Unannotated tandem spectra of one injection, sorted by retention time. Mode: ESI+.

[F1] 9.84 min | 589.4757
589.4755/100 587.4747/12 587.4356/9 355.0780/3 335.2566/13 334.2402/16 334.2095/5 333.3598/5 333.2403/93 333.1633/4 332.2234/6 331.2238/6 305.1995/4 293.2378/9 292.2309/4 249.9155/4 247.0901/4 146.9834/5

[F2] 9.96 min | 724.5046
687.4410/5 686.4372/32 685.4346/100 589.5312/4 588.5291/11 542.4968/2

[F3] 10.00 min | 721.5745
721.5754/100 719.5631/16 685.4316/26 589.5238/5 588.5261/35 588.3917/3 551.3162/6 542.4569/4 495.2705/4 440.3231/9 439.3214/14 438.3011/3 421.2296/7 303.2314/3 270.9801/3 251.1285/3 184.0725/11 146.9769/4

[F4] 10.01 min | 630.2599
630.2643/8 628.4749/13 627.4759/6 561.2631/6 496.2856/9 495.2807/28 494.2840/100 494.2171/16 492.2209/5 447.1979/5 399.1809/5 361.2663/7 351.2272/6 347.2791/6 337.2386/5 226.9495/12 219.1008/5 146.9844/5

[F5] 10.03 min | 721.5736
721.5780/100 719.5759/7 719.5261/3 685.4290/15 685.3390/4 588.5344/13 588.4601/3 542.4740/4 440.3210/8 439.3242/13 437.1888/2 383.0775/2 319.2205/6 249.1537/3 226.9437/2 184.0736/13 158.9664/2 135.0032/3

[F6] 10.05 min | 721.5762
721.5801/100 719.5769/9 719.5258/4 685.4350/20 588.5117/7 542.4872/6 441.2955/4 440.3420/5 440.3063/7 440.2836/5 439.3199/23 421.2363/7 331.2260/6 301.2043/3 226.9395/4 223.1029/4 184.0733/15 135.0043/4

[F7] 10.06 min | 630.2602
627.5231/8 627.4796/4 562.2624/5 560.4983/6 496.2686/8 495.2801/23 494.2852/100 494.1603/6 493.2441/4 461.2421/5 357.1800/4 349.2404/9 347.2378/6 333.0122/4 320.1878/4 226.9414/9 192.1067/4 135.0050/5

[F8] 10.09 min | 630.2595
562.2448/6 498.2780/5 496.2934/14 495.2867/35 495.2036/8 494.2870/100 494.1272/9 492.2744/5 433.2370/5 357.2014/5 347.2571/7 301.2126/5 264.2660/5 249.1434/7 226.9500/11 223.0735/6 176.0678/5 158.9636/8

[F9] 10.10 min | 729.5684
729.5649/41 727.5735/8 726.4456/7 687.4483/16 686.4401/86 685.4345/100 685.2914/7 667.4810/7 590.5474/6 543.4625/6 512.3762/16 511.3747/42 494.2886/10 422.2340/9 421.2170/10 257.1567/7 226.9550/7 184.0775/12

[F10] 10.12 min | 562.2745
560.4992/11 559.5211/17 559.4368/4 541.5519/4 496.2990/7 496.2622/4 495.2919/30 494.9394/4 494.2868/100 492.2639/5 359.1771/4 295.2643/3 294.1025/4 278.2860/5 177.0724/4 176.0766/4 172.9855/4

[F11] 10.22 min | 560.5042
557.4455/3 495.2898/21 495.2592/13 494.2845/100 494.2071/11 492.2545/4 421.1986/5 282.2878/6 250.2313/3 238.8974/3 226.9413/3 200.9605/4 158.9561/3 142.9329/5 120.0770/3

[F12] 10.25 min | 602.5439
602.5400/100 600.5633/5 491.2484/5 404.2776/5 333.2479/4 331.2218/5 326.2064/4 319.2312/10 310.2410/4 306.2516/4 301.2144/4 282.1165/4 270.9714/4 202.9927/5 135.0046/9 121.1052/4

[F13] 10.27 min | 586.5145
586.5207/100 459.2678/5 459.2150/3 349.2488/3 330.2703/5 321.1537/3 313.9969/3 306.2166/3 282.2820/3 282.2116/3 254.9749/4 247.0711/3 244.9828/3 146.9868/3

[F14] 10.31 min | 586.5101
586.5129/100 584.4579/7 583.4877/5 517.2850/5 459.2480/7 333.2403/8 315.2067/6 308.2979/5 257.0625/6 236.2390/6 226.9617/9 166.0573/5 135.0012/11 97.0965/7

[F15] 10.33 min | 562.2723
560.5006/15 560.3729/3 560.2533/3 559.5156/7 496.2617/4 495.2857/26 494.2849/100 494.1768/5 365.2502/3 299.1925/3 282.2721/4 282.2312/3 251.2519/2 251.1703/3 250.2526/4 218.9176/4 216.1793/3 135.0061/3

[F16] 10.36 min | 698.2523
695.6823/6 694.7413/8 630.5529/6 630.2527/10 630.2048/12 628.5677/9 564.2578/6 561.2712/6 496.2746/7 495.2870/25 494.2856/100 494.1626/6 434.3207/6 421.2306/18 420.3442/8 382.3259/5 327.2308/6 226.9523/22

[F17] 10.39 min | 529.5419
529.5430/100 527.5261/6 495.2862/5 494.3065/10 360.3551/5 325.2091/17 320.3032/8 319.3120/23 304.2689/8 226.9384/5 203.0554/5 200.9606/8 190.9158/6 158.9686/7 135.0026/13 130.0995/7 121.0739/9 109.0689/6

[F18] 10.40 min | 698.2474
694.6686/4 561.2271/5 496.2527/4 495.2874/27 495.2405/10 494.2831/100 494.1883/9 493.2835/5 421.2254/18 417.3397/7 416.2744/6 334.2916/5 311.2732/7 289.9761/4 247.0812/4 226.9492/4 158.9653/6 140.9837/4

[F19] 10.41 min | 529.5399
529.5427/100 494.2881/12 385.3566/7 348.3159/8 329.2104/5 327.2145/11 325.2042/7 319.3065/8 304.2818/5 274.2618/5 226.9569/5 217.0884/5 135.0024/9 128.1098/5

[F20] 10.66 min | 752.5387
712.3826/13 712.3397/8 711.3873/29 710.3729/27 709.3802/54 687.6507/10 686.6519/13 686.5527/6 618.5778/11 617.5649/38 617.4884/10 616.5558/100 494.2822/9 478.3010/9 433.2271/7 421.2299/16 184.0723/6 146.9772/9

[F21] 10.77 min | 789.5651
787.5935/3 724.5314/2 723.5931/15 723.5256/5 722.5765/50 722.3922/4 721.5737/100 638.5453/2 496.2911/2 494.2682/4 461.2667/3 431.2928/3 421.2363/3 289.2136/2 194.1660/2 186.0744/3 185.0793/3 184.0726/49

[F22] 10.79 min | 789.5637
723.5752/9 723.4119/3 722.5757/39 722.4246/3 721.5734/100 721.4420/8 721.3638/4 602.5191/2 508.3741/2 494.2863/3 473.3248/2 461.2296/2 450.2433/2 245.0104/2 235.1165/3 226.9545/3 184.0760/50 135.0071/3

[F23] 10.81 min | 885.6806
885.6780/100 883.6495/5 815.4973/8 813.5308/5 683.2349/4 617.4685/6 600.4541/6 567.4592/5 485.3578/6 463.2001/9 454.1524/5 438.1982/5 334.2411/6 270.9713/8 234.1859/5 218.0567/5 216.9199/7 112.0423/4

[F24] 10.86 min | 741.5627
741.5670/6 684.4739/13 655.4957/7 654.4853/7 629.4304/5 598.4135/23 598.3623/7 597.4078/25 513.3724/9 513.3238/7 512.3683/37 512.2828/7 511.3723/100 494.2644/7 343.1796/7 257.1614/6 195.1041/17 181.0841/6

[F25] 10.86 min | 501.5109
501.5105/100 430.4379/3 333.3185/5 320.3168/4 319.2984/6 319.2317/4 299.1148/4 291.2837/4 226.9538/10 184.9737/4 162.0573/7 158.9658/23 105.0746/4

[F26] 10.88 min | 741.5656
685.5013/5 684.4990/8 654.4942/11 599.4196/4 598.4183/10 597.4080/24 597.3021/4 513.3918/7 512.3834/26 511.3760/100 511.1307/4 510.2907/4 495.2977/4 494.2846/6 343.1757/7 226.9431/7 195.1057/12 184.0779/4

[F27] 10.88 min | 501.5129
501.5067/100 453.2481/5 319.3142/7 316.1167/5 304.2916/9 300.2680/5 291.2813/6 276.2556/7 226.9527/16 226.9248/8 162.0457/9 158.9665/33

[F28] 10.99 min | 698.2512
695.3494/5 632.5770/8 631.5938/20 630.5770/28 630.4724/5 561.2192/5 495.2850/23 495.2025/5 494.2860/100 494.1964/12 422.2307/6 231.1096/5

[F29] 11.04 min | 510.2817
510.2772/100 508.5728/3 508.2614/5 492.2505/3 305.1880/3 283.2600/3 236.9840/3 213.1449/3 193.1236/3

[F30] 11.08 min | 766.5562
764.2006/17 763.1849/19 631.5922/34 631.5307/12 631.2598/7 630.5780/100 630.2637/12 562.2839/9 495.2922/29 494.2831/69 494.2418/14 422.2271/7 421.2361/14 421.1975/15 226.9458/14 184.0534/8 158.9643/10 146.9826/8

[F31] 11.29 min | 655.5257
655.5225/10 636.6432/5 600.4820/8 569.4468/9 553.4305/6 513.3739/12 512.3752/32 511.3741/100 511.2683/15 488.2960/10 385.2538/7 315.0013/9 257.1516/47 257.0923/6 226.9496/7

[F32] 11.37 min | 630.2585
583.3827/3 561.2473/3 496.2961/7 496.2623/4 495.2883/22 494.2814/100 494.1407/5 492.2458/5 359.2110/5 346.2813/7 345.2767/21 264.2672/5 226.9578/8 226.9316/3 162.0506/4 158.9610/6 135.0028/4 134.0224/3

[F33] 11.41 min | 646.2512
644.5946/71 644.4947/12 644.4213/6 512.2812/8 511.2827/31 511.2247/12 510.2770/99 494.2710/12 365.2585/5 307.1950/5 282.2705/26 265.2620/14 264.2664/100 264.2341/19 252.2734/16 252.2061/5 247.0777/6 135.0037/6

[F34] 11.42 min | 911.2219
911.2164/100 431.0812/17 430.0872/14 429.0888/13 361.0278/14 360.0242/13 359.0205/23 357.0638/22 356.0674/21 355.0698/36 301.0596/11 300.0614/15 299.0591/24 240.0987/20 239.0930/28 226.9518/14 225.0448/13 167.0568/22

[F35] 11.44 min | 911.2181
911.2172/100 431.0814/16 430.0902/14 429.0855/15 361.0240/15 360.0268/9 359.0245/19 357.0676/17 356.0666/15 355.0706/25 301.0616/8 300.0624/9 299.0582/24 241.0935/10 240.0954/12 239.0908/22 225.0399/15 167.0552/17

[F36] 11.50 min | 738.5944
672.6195/11 672.5735/8 671.6117/45 671.5097/6 670.6079/100 670.4438/4 670.3837/2 494.2748/4 463.1983/2 301.2049/2 226.9482/4 158.9644/3

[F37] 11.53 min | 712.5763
646.5988/12 645.5948/48 644.5905/100 511.2810/4 510.2729/10 494.2709/3 226.9486/2

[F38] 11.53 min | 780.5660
723.4911/2 646.6013/13 646.5638/6 646.2488/3 645.5892/42 645.4501/4 644.5854/100 644.4408/4 643.5958/3 600.5230/3 526.2598/5 511.2768/4 510.2672/13 510.2009/5 494.3016/3 333.2320/3 184.0674/4 146.9821/11

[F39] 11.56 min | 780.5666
647.6081/2 646.5965/11 646.4817/2 646.2701/2 645.5936/48 645.2556/2 644.5915/100 644.4218/3 510.2765/10 226.9489/2 184.0692/3 146.9783/5

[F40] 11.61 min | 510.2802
510.2762/100 508.2661/8 373.2310/4 283.2292/3

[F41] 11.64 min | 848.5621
782.5685/8 782.5123/6 780.4783/10 725.5096/7 646.5818/6 646.2492/7 645.6064/12 644.5912/39 579.2642/8 511.2760/18 510.2917/20 494.2765/11 270.9789/7 226.9523/99 226.8980/7 162.0552/7 158.9648/100 135.0064/7

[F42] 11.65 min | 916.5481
914.9964/4 914.7883/4 914.2131/67 914.0540/5 913.9956/4 913.2184/75 913.0656/12 912.2178/40 645.5944/3 644.5917/16 510.2746/7 494.2794/4 439.1496/4 362.9174/4 294.9427/5 294.9167/5 226.9512/100 158.9649/40

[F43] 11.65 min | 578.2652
512.2932/10 511.2928/26 510.2799/100 510.2156/15 508.2696/9 495.2958/5 494.2803/17 326.2067/5 158.9665/11

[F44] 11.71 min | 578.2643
534.2516/6 511.2967/27 511.2610/22 510.2798/100 510.1742/10 508.2576/6 495.2713/6 494.2925/21 182.1018/6 110.0970/6

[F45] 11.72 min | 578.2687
512.2969/5 512.2643/5 511.2828/45 511.2194/5 510.2806/100 510.1982/17 508.2614/5 494.2945/9 255.2274/5 203.0621/5 177.9709/5 158.9650/5 135.0068/8

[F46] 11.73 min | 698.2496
695.7012/3 631.2879/3 630.2562/7 561.2481/3 496.2574/4 495.2894/17 495.2087/5 494.2806/100 494.2073/10 478.3061/5 361.1508/3 341.2052/3 325.1927/4 301.2056/4 299.1761/4 270.9687/4 226.9481/11 158.9669/4

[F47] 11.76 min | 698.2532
696.5302/5 695.5278/6 632.5836/5 630.2506/11 630.1745/5 497.2711/6 496.2926/6 495.2756/24 495.1594/7 494.2819/100 374.2266/5 287.2069/7 258.0653/5 247.0913/5 226.9522/14 226.9004/5 220.1672/5 176.0472/5

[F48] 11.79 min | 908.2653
431.0887/25 430.0890/28 429.0888/54 418.9937/17 362.9289/18 362.0275/13 360.0189/17 359.0273/78 357.0724/23 357.0420/17 356.0669/43 355.0677/100 300.0574/18 299.0634/53 239.0965/84 226.9502/40 225.0438/31 167.0550/35

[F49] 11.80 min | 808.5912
749.5184/18 749.4830/11 672.6390/8 672.5822/17 671.6224/16 670.6120/33 627.4863/7 625.5189/20 624.4955/13 604.5312/11 603.5242/19 526.2480/8 494.2827/26 421.2264/7 226.9520/13 184.0751/27 158.9637/10 146.9837/100

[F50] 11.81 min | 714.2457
646.5923/7 646.2546/9 645.5981/18 644.5970/34 578.2623/5 512.2812/8 511.2740/12 510.2811/100 510.1793/7 495.2950/5 494.2878/13 440.2892/4 397.1995/4 373.2358/4 238.1456/5 226.9474/8 162.0435/7 135.0066/6

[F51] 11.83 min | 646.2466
644.5864/26 644.5132/7 643.5864/4 521.3081/4 512.2970/5 512.2534/4 511.2874/24 510.2765/100 510.1399/5 494.2895/4 373.2167/5 350.2206/4 276.2640/5 264.2596/18 262.2568/6 226.9510/8 135.0031/11 128.9571/4

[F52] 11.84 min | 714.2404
712.4218/6 647.5632/6 646.2616/6 646.2274/7 645.6011/24 644.5892/21 578.2646/6 511.2796/16 510.2798/100 510.1578/6 509.2927/6 494.2878/29 373.2332/6 261.0815/5 226.9473/13 162.0579/5 158.9689/6 135.0082/7

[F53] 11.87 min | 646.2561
646.2513/8 644.5830/16 512.2713/5 511.2720/13 511.2165/6 510.2813/100 510.2380/22 509.2736/4 508.2773/4 508.2314/4 494.2890/23 494.2377/5 375.1929/5 365.1753/4 296.3294/4 264.2691/12 235.0210/4 210.1519/4

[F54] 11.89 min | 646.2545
646.2495/6 644.6105/8 644.5495/5 511.2820/28 511.2487/21 510.2764/100 510.1478/6 508.2635/13 495.2995/5 494.2813/19 472.2953/6 439.9999/5 404.9618/5 373.2365/7 266.2810/5 264.2586/7 262.2559/7 226.9485/6

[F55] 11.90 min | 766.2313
709.5036/9 631.2507/11 630.2653/17 628.2307/9 562.2810/9 496.2863/9 495.2904/25 494.2820/100 494.1482/8 421.2381/10 270.9749/8 226.9520/16 226.9176/14 184.0691/13 176.0651/10 158.9691/7 146.9810/13 135.0009/10

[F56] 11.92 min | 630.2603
562.2735/5 561.2809/4 561.2412/6 513.2425/3 496.2904/8 495.2833/27 494.2839/100 494.2070/10 494.0320/3 421.2213/3 365.1426/3 331.2196/3 279.2862/3 262.2528/4 226.9494/11 205.0739/3 158.9604/6 135.0003/6

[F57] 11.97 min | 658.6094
658.6057/100 494.2886/5 319.1877/3 316.1196/3 314.9873/3 251.9070/3 247.0899/3 226.9148/3 134.9864/3

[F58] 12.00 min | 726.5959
686.4197/8 685.4169/11 666.4824/6 661.6357/4 660.6277/9 659.6083/51 659.5016/4 658.6056/100 658.4485/4 658.3246/3 610.9631/4 544.4905/3 542.4838/5 494.2839/8 421.2344/6 317.8894/3 226.9444/6 146.9792/8

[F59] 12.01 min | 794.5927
728.5491/6 727.5496/6 725.5586/7 666.5009/7 660.5867/10 659.6175/55 658.6150/100 658.4854/12 542.4842/9 518.4734/9 511.2864/5 510.2715/6 494.2839/7 314.9813/5 265.2466/7 226.9488/12 184.0737/23 134.9963/9

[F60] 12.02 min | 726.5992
686.4595/5 686.4138/7 685.4631/6 685.4253/9 685.3804/5 666.4151/4 660.6061/11 659.6116/54 658.6093/100 658.5044/10 658.4243/5 542.4957/9 494.2874/7 421.2185/5 343.2091/4 270.9684/5 146.9810/5 135.0076/7

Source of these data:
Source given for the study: animalia
Mass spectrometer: maXis
Preparation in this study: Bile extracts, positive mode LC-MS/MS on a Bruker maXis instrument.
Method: positive mode LC-MS/MS, maXis
Material: bile
Study: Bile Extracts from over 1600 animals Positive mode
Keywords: Bile Acids, Animals, Bile Salts
